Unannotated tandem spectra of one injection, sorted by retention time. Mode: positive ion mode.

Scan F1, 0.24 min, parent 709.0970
#Product m/z	Abund
622.029	1.00
365.106	0.75
88.076	0.20
623.032	0.14
366.109	0.12
203.052	0.07
185.042	0.04
540.010	0.04

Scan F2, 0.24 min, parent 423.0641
#Product m/z	Abund
365.105	1.00
203.052	0.63
185.042	0.24
366.107	0.12

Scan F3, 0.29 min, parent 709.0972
#Product m/z	Abund
622.029	1.00
88.076	0.20
623.029	0.15
365.106	0.13

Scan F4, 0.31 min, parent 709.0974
#Product m/z	Abund
622.029	1.00
88.076	0.22
623.031	0.15
365.103	0.04

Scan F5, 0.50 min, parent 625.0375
#Product m/z	Abund
622.029	1.00
623.032	0.20
540.005	0.12
477.988	0.05
558.016	0.04

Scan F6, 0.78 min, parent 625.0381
#Product m/z	Abund
622.029	1.00
623.032	0.19
540.006	0.12
477.990	0.05
558.018	0.04

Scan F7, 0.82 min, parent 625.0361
#Product m/z	Abund
622.029	1.00
623.032	0.19
540.006	0.11
477.990	0.04
558.017	0.04

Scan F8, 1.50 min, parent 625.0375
#Product m/z	Abund
622.029	1.00
623.032	0.20
540.006	0.12
477.990	0.04
558.017	0.03

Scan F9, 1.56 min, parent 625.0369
#Product m/z	Abund
622.029	1.00
623.032	0.19
540.006	0.12
477.989	0.05
558.016	0.04

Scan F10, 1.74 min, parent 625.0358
#Product m/z	Abund
622.029	1.00
623.031	0.20
540.006	0.12
477.990	0.04
558.017	0.04

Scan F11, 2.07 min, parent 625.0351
#Product m/z	Abund
622.029	1.00
623.032	0.19
540.006	0.11
477.990	0.04
558.019	0.04

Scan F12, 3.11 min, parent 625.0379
#Product m/z	Abund
622.029	1.00
623.032	0.19
540.006	0.12
477.990	0.04
558.017	0.04

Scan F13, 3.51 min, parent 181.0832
#Product m/z	Abund
136.021	1.00
164.041	0.72
179.064	0.70
135.013	0.45
137.023	0.18
163.032	0.17
108.002	0.16
165.043	0.16
123.080	0.10
150.001	0.09
109.012	0.09
177.049	0.06
93.071	0.06
139.011	0.05
166.039	0.05
105.072	0.04
123.013	0.04

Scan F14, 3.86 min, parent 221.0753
#Product m/z	Abund
177.047	1.00
221.074	0.89
150.037	0.44
109.009	0.13
136.021	0.12
122.095	0.06
124.021	0.05
139.005	0.05
157.015	0.05

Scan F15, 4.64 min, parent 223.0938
#Product m/z	Abund
221.074	1.00
177.048	0.87
150.037	0.40
136.021	0.26
109.010	0.15
178.050	0.15
175.032	0.06
179.044	0.06
151.039	0.05
117.056	0.05
137.023	0.04
124.021	0.03

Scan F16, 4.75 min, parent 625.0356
#Product m/z	Abund
622.029	1.00
623.031	0.20
540.006	0.12
477.989	0.05
558.017	0.03

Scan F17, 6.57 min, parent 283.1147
#Product m/z	Abund
118.032	1.00
199.965	0.34
167.993	0.33
166.986	0.25
165.978	0.19
88.022	0.17
90.038	0.08
119.034	0.06
197.951	0.06
157.020	0.05
133.065	0.04
171.033	0.03
175.110	0.03
86.061	0.03
209.078	0.03
200.967	0.03

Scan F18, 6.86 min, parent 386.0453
#Product m/z	Abund
386.045	1.00
220.066	0.34
342.018	0.21
163.038	0.17
176.039	0.10
175.031	0.08
343.021	0.07
162.039	0.06
219.061	0.05
221.068	0.05
150.026	0.04
344.008	0.04
190.054	0.04
251.027	0.03
205.042	0.03
298.976	0.03
189.047	0.03
149.030	0.03

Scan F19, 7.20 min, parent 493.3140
#Product m/z	Abund
493.314	1.00
184.073	0.19
104.108	0.04
124.999	0.01
86.097	0.01
123.042	0.01
313.270	0.01
123.078	0.01
243.120	0.01
339.291	0.01
478.319	0.01
121.062	0.01
223.096	0.01
185.078	0.01
113.058	0.01
293.139	0.01
251.125	0.01
267.115	0.01

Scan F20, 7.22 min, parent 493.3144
#Product m/z	Abund
493.315	1.00
184.073	0.40
104.107	0.10
123.041	0.03
86.095	0.02
313.276	0.02
251.131	0.02
97.064	0.02
209.079	0.02
185.078	0.02
193.085	0.02
491.332	0.02
123.079	0.01
179.068	0.01
265.138	0.01
249.109	0.01
137.058	0.01
109.102	0.01

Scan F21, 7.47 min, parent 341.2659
#Product m/z	Abund
341.267	1.00
209.077	0.13
95.085	0.09
181.083	0.08
197.076	0.06
135.118	0.05
133.100	0.05
109.099	0.04
268.303	0.04
121.061	0.04
161.131	0.04
163.031	0.04
197.050	0.04
163.076	0.04
183.058	0.04
93.069	0.04
123.040	0.04
226.127	0.03

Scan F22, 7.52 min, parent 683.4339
#Product m/z	Abund
683.435	1.00
123.042	0.05
137.057	0.03
311.146	0.03
209.078	0.03
253.105	0.03
223.094	0.02
323.151	0.02
413.175	0.02
181.085	0.02
271.115	0.02
193.082	0.02
195.099	0.02
211.094	0.02
179.068	0.02
237.112	0.02
385.185	0.02
249.110	0.02

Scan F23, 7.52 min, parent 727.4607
#Product m/z	Abund
727.462	1.00
123.041	0.03
209.077	0.02
137.057	0.02
725.371	0.02
125.023	0.01
357.155	0.01
223.097	0.01
181.084	0.01
311.151	0.01
457.205	0.01
385.184	0.01
341.163	0.01
369.187	0.01
267.121	0.01
343.177	0.01
307.152	0.01
423.123	0.01

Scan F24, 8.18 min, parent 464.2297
#Product m/z	Abund
167.993	1.00
225.043	0.45
299.063	0.39
223.063	0.30
281.050	0.19
207.032	0.12
283.043	0.10
169.989	0.08
227.042	0.08
300.061	0.08
123.042	0.07
168.996	0.07
301.059	0.07
224.063	0.06
226.041	0.06
149.042	0.06
267.007	0.06
446.217	0.06

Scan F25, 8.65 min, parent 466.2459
#Product m/z	Abund
167.993	1.00
237.112	0.12
168.995	0.12
123.042	0.11
169.992	0.10
209.078	0.10
223.093	0.08
277.144	0.07
251.124	0.06
279.119	0.06
179.106	0.06
109.102	0.05
193.082	0.05
191.070	0.05
267.119	0.05
165.086	0.05
295.123	0.04
351.187	0.04

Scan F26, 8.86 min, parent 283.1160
#Product m/z	Abund
209.077	1.00
121.100	0.79
137.097	0.64
123.081	0.56
116.107	0.54
109.065	0.51
133.101	0.49
134.097	0.49
130.126	0.46
161.132	0.44
135.082	0.37
128.062	0.36
97.065	0.35
107.047	0.35
95.084	0.35
88.078	0.34
194.083	0.31
151.148	0.29

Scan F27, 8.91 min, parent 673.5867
#Product m/z	Abund
348.288	1.00
349.292	0.21
326.305	0.11

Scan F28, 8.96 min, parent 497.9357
#Product m/z	Abund
330.949	1.00
331.956	0.59
332.950	0.22
272.974	0.16
497.939	0.14
298.979	0.10
123.042	0.08
166.986	0.08
333.952	0.08
267.004	0.06
137.057	0.05
195.097	0.04
268.009	0.04
237.110	0.04
181.082	0.04
193.083	0.03
295.151	0.03
273.979	0.03

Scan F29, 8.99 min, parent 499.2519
#Product m/z	Abund
330.948	1.00
331.956	0.60
272.974	0.27
332.948	0.25
237.109	0.15
137.055	0.13
209.078	0.13
123.043	0.13
298.977	0.13
267.005	0.11
166.986	0.09
195.098	0.09
193.086	0.09
333.960	0.09
181.083	0.08
179.066	0.08
121.064	0.08
267.119	0.07

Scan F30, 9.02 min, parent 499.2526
#Product m/z	Abund
330.949	1.00
331.955	0.63
181.084	0.32
123.043	0.32
237.110	0.28
332.950	0.27
298.977	0.25
195.100	0.19
137.059	0.19
123.079	0.19
193.082	0.18
179.068	0.18
283.115	0.18
121.064	0.17
227.128	0.17
295.152	0.16
311.149	0.16
293.133	0.15

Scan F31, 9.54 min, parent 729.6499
#Product m/z	Abund
376.319	1.00
377.323	0.27
354.337	0.13
378.326	0.03

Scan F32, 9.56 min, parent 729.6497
#Product m/z	Abund
376.319	1.00
354.338	0.38
377.324	0.28
355.340	0.10
123.042	0.07
184.074	0.06
137.056	0.05
209.076	0.04
237.109	0.03
255.122	0.03
727.386	0.03
195.101	0.03

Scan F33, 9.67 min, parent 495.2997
#Product m/z	Abund
167.994	1.00
495.301	0.83
168.996	0.11
123.041	0.09
169.989	0.08
193.083	0.08
476.265	0.07
181.085	0.06
295.113	0.06
209.079	0.05
153.053	0.05
95.086	0.05
109.100	0.04
237.111	0.04
295.151	0.04
251.090	0.04
179.070	0.04
179.104	0.04

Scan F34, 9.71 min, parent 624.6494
#Product m/z	Abund
312.327	1.00
622.030	0.56
313.330	0.23
623.033	0.10
540.007	0.07

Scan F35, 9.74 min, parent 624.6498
#Product m/z	Abund
312.327	1.00
622.030	0.35
313.330	0.22
623.034	0.06
540.007	0.04

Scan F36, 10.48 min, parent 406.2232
#Product m/z	Abund
167.993	1.00
406.224	0.54
168.995	0.09
166.984	0.08
169.989	0.07
193.084	0.04
349.163	0.04
179.067	0.04
97.064	0.04
109.101	0.04
123.040	0.03
99.044	0.03

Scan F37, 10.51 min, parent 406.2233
#Product m/z	Abund
167.994	1.00
406.223	0.60
168.996	0.09
169.989	0.09
166.984	0.05
237.109	0.04
349.159	0.03

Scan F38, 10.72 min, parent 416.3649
#Product m/z	Abund
151.075	1.00
416.364	0.21
150.067	0.20
191.106	0.19
152.080	0.15
177.091	0.06
123.080	0.05
164.083	0.03

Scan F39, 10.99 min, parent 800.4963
#Product m/z	Abund
167.994	1.00
782.488	0.22
783.489	0.15
800.495	0.15
169.989	0.09
337.274	0.08
168.996	0.07
279.232	0.05
123.041	0.04
784.491	0.04
339.287	0.04
615.498	0.04
197.079	0.04
137.057	0.03
209.079	0.03
195.099	0.03

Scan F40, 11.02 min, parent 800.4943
#Product m/z	Abund
167.993	1.00
782.484	0.25
800.495	0.12
783.490	0.11
168.996	0.10
337.274	0.10
169.989	0.09
784.487	0.06
339.290	0.05
335.258	0.04
353.270	0.04
279.233	0.04
261.222	0.03
615.493	0.03
181.084	0.03

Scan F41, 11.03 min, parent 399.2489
#Product m/z	Abund
396.420	1.00
397.423	0.45
340.357	0.16
130.158	0.11
341.358	0.06
284.295	0.04

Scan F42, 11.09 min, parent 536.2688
#Product m/z	Abund
282.280	1.00
299.305	0.20
323.240	0.19
283.283	0.18
281.297	0.17
123.041	0.06
123.081	0.06
123.118	0.05
363.169	0.05
307.111	0.05
324.244	0.05
95.085	0.04
300.308	0.04
209.078	0.04
396.420	0.04
235.128	0.04
137.055	0.04
237.111	0.04

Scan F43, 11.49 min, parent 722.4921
#Product m/z	Abund
551.329	1.00
607.392	0.89
495.267	0.85
663.454	0.66
608.395	0.36
552.333	0.36
664.458	0.32
496.270	0.27
685.436	0.19
439.204	0.14
609.399	0.08
553.335	0.07
665.461	0.07
497.274	0.04
686.440	0.04
440.207	0.04

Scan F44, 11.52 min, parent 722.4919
#Product m/z	Abund
551.330	1.00
607.392	0.92
495.267	0.85
663.454	0.63
608.395	0.38
552.333	0.37
664.458	0.30
496.271	0.26
685.437	0.20
439.205	0.16
609.398	0.08
553.335	0.07
665.461	0.07
497.272	0.04
440.208	0.04
686.440	0.04

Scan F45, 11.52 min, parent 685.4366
#Product m/z	Abund
685.436	1.00

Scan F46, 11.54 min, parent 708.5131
#Product m/z	Abund
607.391	1.00
663.456	0.94
495.266	0.87
551.330	0.86
552.331	0.43
496.268	0.37
664.457	0.36
608.397	0.31
439.203	0.19
665.463	0.14
123.042	0.11
381.187	0.11
197.078	0.10
237.108	0.09
553.338	0.09
609.395	0.09
181.082	0.08
323.145	0.07

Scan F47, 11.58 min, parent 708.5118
#Product m/z	Abund
551.328	1.00
495.268	0.98
607.391	0.90
663.448	0.80
552.332	0.43
664.454	0.41
608.390	0.40
496.271	0.39
123.043	0.38
197.078	0.22
123.080	0.21
209.074	0.19
381.190	0.19
311.147	0.17
181.084	0.16
295.151	0.16
309.133	0.15
179.103	0.13

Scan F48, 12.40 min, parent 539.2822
#Product m/z	Abund
282.279	1.00
123.042	0.52
537.265	0.22
181.084	0.21
237.111	0.21
295.150	0.19
137.057	0.19
193.083	0.19
251.124	0.15
299.307	0.15
267.120	0.14
281.296	0.14
351.176	0.12
309.169	0.12
539.284	0.12
235.133	0.11
277.141	0.11
222.116	0.10

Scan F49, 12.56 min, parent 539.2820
#Product m/z	Abund
282.278	1.00
123.042	0.40
237.109	0.37
295.116	0.37
193.084	0.32
295.149	0.29
195.099	0.29
281.296	0.28
299.308	0.27
537.265	0.24
251.124	0.24
179.067	0.21
307.151	0.20
181.083	0.20
207.099	0.19
265.104	0.19
293.136	0.18
209.077	0.18

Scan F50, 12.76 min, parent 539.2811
#Product m/z	Abund
282.281	1.00
123.041	0.52
537.252	0.39
209.077	0.37
237.111	0.32
295.151	0.32
193.084	0.31
235.132	0.26
181.083	0.24
267.121	0.23
293.134	0.23
299.305	0.23
277.141	0.23
195.099	0.22
251.126	0.21
223.094	0.21
197.075	0.20
293.174	0.18

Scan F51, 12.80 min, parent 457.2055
#Product m/z	Abund
123.041	1.00
209.078	0.59
237.110	0.52
181.084	0.42
197.080	0.41
267.118	0.35
137.057	0.33
179.068	0.32
223.094	0.31
255.119	0.29
121.061	0.29
195.099	0.27
193.085	0.21
455.228	0.20
251.122	0.20
235.131	0.19
253.102	0.19
269.136	0.19

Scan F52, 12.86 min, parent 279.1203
#Product m/z	Abund
279.121	1.00
277.177	0.54
221.114	0.49
222.118	0.18
191.103	0.17
277.144	0.15
223.093	0.13
277.108	0.12
165.089	0.09
123.080	0.08
138.091	0.07
201.046	0.07
207.099	0.07
221.080	0.06
261.110	0.06
223.133	0.06
163.076	0.06
191.066	0.06

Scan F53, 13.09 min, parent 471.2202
#Product m/z	Abund
123.041	1.00
209.079	0.81
267.119	0.51
137.056	0.49
197.079	0.49
223.095	0.45
237.109	0.39
251.124	0.36
181.083	0.34
179.067	0.33
193.083	0.32
283.117	0.25
469.243	0.23
221.114	0.23
471.222	0.21
165.050	0.20
255.120	0.20
177.089	0.20

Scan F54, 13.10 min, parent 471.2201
#Product m/z	Abund
209.078	1.00
123.041	0.98
181.082	0.57
197.078	0.55
193.084	0.52
267.122	0.46
469.242	0.46
237.109	0.37
255.118	0.35
223.094	0.31
311.147	0.30
207.099	0.30
283.114	0.28
281.134	0.26
121.063	0.26
265.103	0.25
179.104	0.24
205.084	0.24

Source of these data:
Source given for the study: food metagenome
Instrument: maXis
Run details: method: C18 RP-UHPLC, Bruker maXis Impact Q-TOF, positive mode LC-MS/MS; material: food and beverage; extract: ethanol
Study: Global Foodomics dataset 3500
Accession: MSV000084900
